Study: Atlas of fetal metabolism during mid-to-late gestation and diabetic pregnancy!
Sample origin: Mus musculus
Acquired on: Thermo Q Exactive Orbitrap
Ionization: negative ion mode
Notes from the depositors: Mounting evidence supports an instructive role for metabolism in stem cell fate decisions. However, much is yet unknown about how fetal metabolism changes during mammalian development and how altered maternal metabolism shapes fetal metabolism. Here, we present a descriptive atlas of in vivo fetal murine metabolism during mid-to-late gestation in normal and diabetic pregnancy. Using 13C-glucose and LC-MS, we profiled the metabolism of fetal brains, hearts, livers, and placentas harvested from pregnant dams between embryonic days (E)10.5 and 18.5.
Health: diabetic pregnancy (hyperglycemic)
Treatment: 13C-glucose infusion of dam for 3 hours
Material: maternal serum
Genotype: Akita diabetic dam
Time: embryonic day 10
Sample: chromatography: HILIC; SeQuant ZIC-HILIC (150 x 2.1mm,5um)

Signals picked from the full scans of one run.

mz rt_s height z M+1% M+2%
692.663 1017 2.2e5 - - -
391.817 1017 1.6e5 - - -
390.848 1017 1.6e5 - - -
203.928 1017 1.3e5 - - -
163.935 1017 1.3e5 - - -
325.866 1017 1.2e5 - - -
216.930 1017 1.1e5 - - -
224.921 1017 1.1e5 - - -
586.699 1020 4.4e5 - - -
360.834 1020 4.3e5 - - -
269.879 1020 4.1e5 - - -
138.957 1020 3.7e5 - - -
406.822 1020 3.6e5 - - -
116.924 1020 3.6e5 - - -
520.727 1020 3.1e5 - - -
116.953 1020 3.1e5 - - -
526.761 1020 3.0e5 - - -
284.884 1020 2.8e5 - - -
158.948 1020 2.7e5 - - -
670.681 1020 2.3e5 - - -
566.715 1020 2.3e5 - - -
220.875 1020 2.1e5 - - -
138.934 1020 2.0e5 - - -
686.655 1020 1.9e5 - - -
708.637 1020 1.8e5 - - -
182.902 1020 1.8e5 - - -
506.751 1020 1.7e5 - - -
204.941 1020 1.6e5 - - -
220.877 1020 1.6e5 - - -
138.984 1020 1.5e5 - - -
146.985 1020 1.5e5 - - -
325.845 1020 1.4e5 - - -
610.744 1020 1.3e5 - - -
632.725 1020 1.3e5 - - -
490.804 1020 1.2e5 - - -
588.762 1020 1.1e5 - - -
220.975 1020 1.1e5 - - -
116.949 1020 1.1e5 - - -
285.874 1020 1.1e5 - - -
180.950 1020 1.1e5 - - -
199.955 1020 9.5e4 - - -
116.965 1020 7.4e4 - - -
285.853 1023 4.1e5 - - -
580.691 1023 4.0e5 - - -
115.974 1023 3.8e5 - - -
116.990 1023 3.2e5 - - -
444.777 1023 3.1e5 - - -
203.907 1023 3.1e5 - - -
542.735 1023 2.8e5 - - -
602.673 1023 2.8e5 - - -
376.808 1023 2.5e5 - - -
642.691 1023 2.1e5 - - -
194.906 1023 2.1e5 - - -
604.735 1023 2.0e5 - - -
116.961 1023 1.8e5 - - -
626.717 1023 1.7e5 - - -
224.882 1023 1.6e5 - - -
384.840 1023 1.6e5 - - -
506.777 1023 1.5e5 - - -
116.941 1023 1.3e5 - - -
160.927 1023 1.1e5 - - -
166.935 1023 1.1e5 - - -
161.002 1023 1.1e5 - - -
198.894 1023 1.1e5 - - -
182.996 1023 9.9e4 - - -
644.690 1023 9.8e4 - - -
522.725 1023 9.7e4 - - -
106.992 1023 9.2e4 - - -
407.790 1023 8.2e4 - - -
324.838 1023 7.9e4 - - -
160.954 1023 7.7e4 - - -
119.000 1023 6.8e4 - - -
704.692 1023 5.7e4 - - -
298.874 1023 5.6e4 - - -
116.944 1027 4.8e5 - - -
116.971 1027 4.7e5 - - -
416.762 1027 3.2e5 - - -
460.752 1027 3.1e5 - - -
116.962 1027 2.7e5 - - -
558.709 1027 2.7e5 - - -
498.707 1027 2.6e5 - - -
97.982 1027 2.3e5 - - -
98.947 1027 2.2e5 - - -
596.665 1027 2.2e5 - - -
620.709 1027 2.1e5 - - -
220.920 1027 1.9e5 - - -
522.751 1027 1.9e5 - - -
220.848 1027 1.8e5 - - -
160.969 1027 1.8e5 - - -
72.975 1027 1.7e5 - - -
618.647 1027 1.7e5 - - -
582.689 1027 1.5e5 - - -
134.970 1027 1.5e5 - - -
198.933 1027 1.4e5 - - -
72.961 1027 1.4e5 - - -
536.701 1027 1.4e5 - - -
116.963 1027 1.2e5 - - -
544.734 1027 1.2e5 - - -
392.783 1027 1.2e5 - - -
560.707 1027 1.2e5 - - -
154.934 1027 1.1e5 - - -
116.975 1027 1.1e5 - - -
159.964 1027 1.1e5 - - -
680.647 1027 9.9e4 - - -
287.851 1027 8.8e4 - - -
620.645 1027 8.1e4 - - -
622.708 1027 8.0e4 - - -
362.794 1027 7.3e4 - - -
720.664 1027 7.1e4 - - -
100.963 1027 7.0e4 - - -
114.979 1027 5.9e4 - - -
97.963 1027 5.4e4 - - -
376.769 1030 4.1e5 - - -
177.930 1030 4.0e5 - - -
242.894 1030 3.8e5 - - -
256.869 1030 2.9e5 - - -
400.814 1030 2.7e5 - - -
240.856 1030 2.6e5 - - -
360.860 1030 2.3e5 - - -
301.827 1030 1.8e5 - - -
498.772 1030 1.6e5 - - -
72.952 1030 1.5e5 - - -
658.665 1030 1.4e5 - - -
340.811 1030 1.3e5 - - -
174.922 1030 1.3e5 - - -
232.904 1030 1.1e5 - - -
182.955 1030 1.1e5 - - -
159.005 1030 9.9e4 - - -
179.909 1030 9.3e4 - - -
598.663 1030 8.9e4 - - -
202.900 1030 7.8e4 - - -
296.822 1030 7.7e4 - - -
196.924 1030 7.5e4 - - -
401.782 1030 5.9e4 - - -
141.953 1030 5.8e4 - - -
440.768 1030 5.7e4 - - -
378.768 1030 4.8e4 - - -
130.974 1030 4.5e4 - - -
240.862 1030 4.5e4 - - -
302.856 1030 4.4e4 - - -
758.621 1030 4.4e4 - - -
474.727 1033 3.8e5 - - -
536.727 1033 3.7e5 - - -
116.954 1033 3.0e5 - - -
141.972 1033 2.3e5 - - -
430.738 1033 2.1e5 - - -
512.683 1033 2.0e5 - - -
476.725 1033 1.8e5 - - -
538.725 1033 1.6e5 - - -
198.894 1033 1.2e5 - - -
154.907 1033 9.1e4 - - -
598.727 1033 7.9e4 - - -
612.639 1033 7.8e4 - - -
182.909 1033 7.1e4 - - -
638.682 1033 7.1e4 - - -
238.884 1033 6.6e4 - - -
576.681 1033 6.3e4 - - -
179.928 1033 5.3e4 - - -
219.881 1033 5.2e4 - - -
236.903 1033 4.5e4 - - -
203.911 1033 4.2e4 - - -
259.878 1033 4.1e4 - - -
552.674 1033 3.9e4 - - -
508.731 1033 3.4e4 - - -
294.850 1033 3.2e4 - - -
116.954 1037 3.5e5 - - -
636.683 1037 1.2e5 - - -
154.863 1037 1.1e5 - - -
432.736 1037 1.1e5 - - -
194.948 1037 1.0e5 - - -
116.966 1037 9.2e4 - - -
514.681 1037 7.8e4 - - -
202.917 1037 5.7e4 - - -
266.009 1037 5.4e4 - - -
150.958 1037 5.2e4 - - -
614.637 1037 4.9e4 - - -
712.595 1037 4.8e4 - - -
314.850 1037 3.7e4 - - -
516.719 1037 3.6e4 - - -
184.893 1037 3.4e4 - - -
714.593 1037 3.2e4 - - -
276.894 1037 3.0e4 - - -
738.638 1037 2.6e4 - - -
139.930 1037 2.5e4 - - -
156.938 1040 1.6e5 - - -
574.683 1040 1.1e5 - - -
182.971 1040 8.5e4 - - -
676.637 1040 6.3e4 - - -
736.640 1040 3.9e4 - - -
578.685 1040 3.3e4 - - -
498.737 1040 2.2e4 - - -
616.673 1040 2.1e4 - - -
94.991 1043 4.2e5 - - -
116.973 1043 2.3e5 - - -
674.639 1043 8.5e4 - - -
134.924 1043 3.9e4 - - -
182.935 1047 8.3e4 - - -
172.916 1047 6.0e4 - - -
517.717 1047 2.4e4 - - -
116.925 1050 1.3e5 - - -
184.951 1050 2.3e4 - - -
182.951 1054 2.9e4 - - -
504.780 1057 2.4e4 - - -
376.796 1057 2.0e4 - - -
384.815 1057 1.7e4 - - -
182.991 1061 8.6e4 - - -
166.050 1061 2.4e4 - - -
548.744 1061 2.1e4 - - -
442.766 1061 1.7e4 - - -
380.821 1061 1.5e4 - - -
504.754 1061 1.4e4 - - -
326.850 1065 1.5e5 - - -
304.868 1065 8.6e4 - - -
182.955 1065 6.9e4 - - -
278.877 1065 6.3e4 1 17 25
448.788 1065 6.0e4 - - -
360.823 1065 3.5e4 - - -
328.848 1065 2.4e4 - - -
426.807 1065 2.3e4 - - -
482.760 1065 2.0e4 - - -
364.847 1065 1.9e4 - - -
324.855 1065 1.6e4 - - -
306.866 1065 1.5e4 - - -
256.863 1065 1.5e4 - - -
488.780 1065 1.4e4 - - -
450.786 1065 1.4e4 - - -
320.832 1065 1.3e4 - - -
362.819 1065 1.2e4 - - -
480.781 1065 1.1e4 - - -
486.783 1065 1.1e4 - - -
269.879 1065 1.0e4 - - -
368.840 1065 9.5e3 - - -
101.011 1065 9.5e3 - - -
404.839 1065 8.8e3 - - -
366.843 1068 6.3e4 - - -
216.930 1068 5.4e4 - - -
344.848 1068 4.7e4 - - -
210.925 1068 3.9e4 - - -
432.814 1068 3.8e4 - - -
426.794 1068 2.9e4 - - -
282.902 1068 2.8e4 - - -
410.820 1068 2.7e4 - - -
388.850 1068 1.7e4 - - -
246.903 1068 1.5e4 - - -
466.786 1068 1.5e4 - - -
308.881 1068 1.5e4 - - -
146.985 1068 1.4e4 - - -
346.845 1068 1.3e4 - - -
192.915 1068 1.2e4 - - -
101.979 1068 1.1e4 - - -
205.916 1068 1.1e4 - - -
554.750 1068 1.0e4 - - -
296.855 1068 9.5e3 - - -
472.806 1068 9.3e3 - - -
244.905 1072 2.0e5 - - -
288.895 1072 3.6e4 - - -
250.918 1072 2.2e4 - - -
416.841 1072 1.9e4 - - -
352.840 1072 1.4e4 - - -
458.801 1072 1.3e4 - - -
408.807 1072 1.0e4 - - -
470.809 1072 9.7e3 - - -
274.921 1072 9.0e3 - - -
310.876 1076 9.8e4 - - -
262.902 1076 7.9e4 1 19 20
183.029 1076 7.6e4 - - -
350.869 1076 4.0e4 - - -
185.027 1076 2.5e4 - - -
240.921 1076 2.3e4 - - -
174.917 1076 2.1e4 - - -
394.846 1076 2.0e4 - - -
450.812 1076 1.8e4 - - -
95.003 1076 1.6e4 - - -
348.872 1076 1.6e4 - - -
304.859 1076 1.4e4 - - -
412.818 1076 1.3e4 - - -
358.846 1076 1.1e4 - - -
205.931 1076 9.9e3 - - -
222.910 1079 5.7e4 1 17 23
328.874 1079 4.4e4 - - -
182.996 1079 2.7e4 - - -
196.931 1079 1.8e4 - - -
327.984 1079 1.3e4 - - -
442.828 1079 1.3e4 - - -
280.881 1079 1.1e4 - - -
393.955 1079 1.0e4 - - -
287.992 1079 1.0e4 - - -
464.808 1079 8.8e3 - - -
188.938 1083 2.0e5 - - -
270.892 1083 3.9e4 - - -
240.889 1083 1.8e4 - - -
392.833 1083 1.7e4 - - -
316.891 1083 1.4e4 - - -
322.870 1083 1.1e4 - - -
330.871 1083 1.0e4 - - -
128.070 1083 9.9e3 - - -
184.966 1086 1.1e5 - - -
166.956 1086 7.2e4 - - -
294.902 1086 3.5e4 - - -
266.928 1086 2.5e4 - - -
370.851 1086 2.3e4 - - -
171.959 1086 1.3e4 - - -
118.007 1086 1.2e4 - - -
280.901 1086 1.2e4 - - -
292.874 1086 1.2e4 - - -
117.927 1086 1.1e4 - - -
228.931 1090 1.1e5 - - -
200.956 1090 5.8e4 - - -
238.888 1090 2.7e4 - - -
334.895 1090 1.8e4 - - -
178.902 1090 1.1e4 - - -
310.884 1090 1.0e4 - - -
122.966 1093 2.6e5 - - -
184.988 1093 2.8e4 - - -
330.858 1093 1.8e4 - - -
224.914 1093 1.7e4 - - -
182.982 1093 1.5e4 - - -
368.867 1093 1.4e4 - - -
476.815 1093 1.1e4 - - -
434.838 1093 1.0e4 - - -
396.844 1093 9.3e3 - - -
114.018 1093 8.8e3 - - -
206.948 1097 7.4e4 - - -
182.945 1097 1.8e4 - - -
272.921 1097 1.2e4 - - -
454.834 1097 1.1e4 - - -
312.901 1101 2.9e4 - - -
264.907 1101 1.0e4 - - -
182.955 1104 7.7e4 - - -
162.959 1104 4.0e4 - - -
300.915 1108 1.3e4 - - -
377.981 1108 1.0e4 - - -
342.871 1111 1.1e4 - - -
430.817 1111 9.9e3 - - -
248.927 1115 1.6e4 - - -
352.892 1115 1.4e4 - - -
182.898 1118 7.5e4 - - -
182.987 1118 6.9e4 - - -
184.893 1118 2.4e4 - - -
184.985 1118 2.2e4 - - -
182.995 1118 1.8e4 - - -
286.921 1118 8.8e3 - - -
174.965 1126 8.8e3 - - -
118.950 1129 1.7e4 - - -
320.890 1136 1.3e4 - - -
182.997 1140 2.2e4 - - -
311.168 1140 1.7e4 - - -
260.923 1147 1.4e4 - - -
355.877 1147 1.1e4 - - -
294.910 1151 3.6e4 - - -
156.947 1154 9.9e3 - - -
194.904 1158 4.1e4 - - -
276.900 1158 1.9e4 - - -
78.957 1158 1.7e4 - - -
158.942 1161 2.4e4 - - -
296.881 1161 1.5e4 - - -
116.927 1165 7.7e4 - - -
206.936 1169 2.7e4 - - -
103.997 1169 1.6e4 - - -
297.152 1169 9.0e3 - - -
182.990 1172 7.3e4 - - -
183.027 1172 7.1e4 - - -
336.867 1172 2.9e4 - - -
185.026 1172 2.3e4 - - -
95.004 1172 1.5e4 - - -
234.944 1176 3.0e4 - - -
189.957 1176 1.7e4 - - -
182.954 1179 7.3e4 - - -
235.952 1179 1.7e4 - - -
234.956 1179 8.7e3 - - -
182.987 1183 6.6e4 - - -
183.030 1186 4.5e4 - - -
376.859 1190 2.8e4 - - -
184.951 1190 2.0e4 - - -
234.931 1190 1.8e4 - - -
91.030 1190 1.0e4 - - -
182.990 1193 7.9e4 - - -
182.938 1193 5.2e4 - - -
255.917 1193 1.8e4 - - -
184.935 1193 1.8e4 - - -
258.947 1193 1.7e4 - - -
136.960 1193 1.0e4 - - -
328.886 1193 9.6e3 - - -
182.979 1204 2.4e4 - - -
300.903 1204 9.9e3 - - -
318.913 1204 9.0e3 - - -
120.971 1208 1.9e5 - - -
134.984 1208 6.4e4 - - -
316.881 1208 1.2e4 - - -
182.895 1215 5.5e4 - - -
354.877 1215 5.5e4 - - -
252.942 1215 3.9e4 - - -
168.960 1215 2.7e4 - - -
254.930 1215 2.3e4 - - -
254.918 1219 1.6e5 - - -
256.915 1219 1.3e4 - - -
182.996 1222 2.4e4 - - -
194.951 1226 1.2e5 - - -
314.885 1226 8.9e4 - - -
183.030 1226 5.4e4 - - -
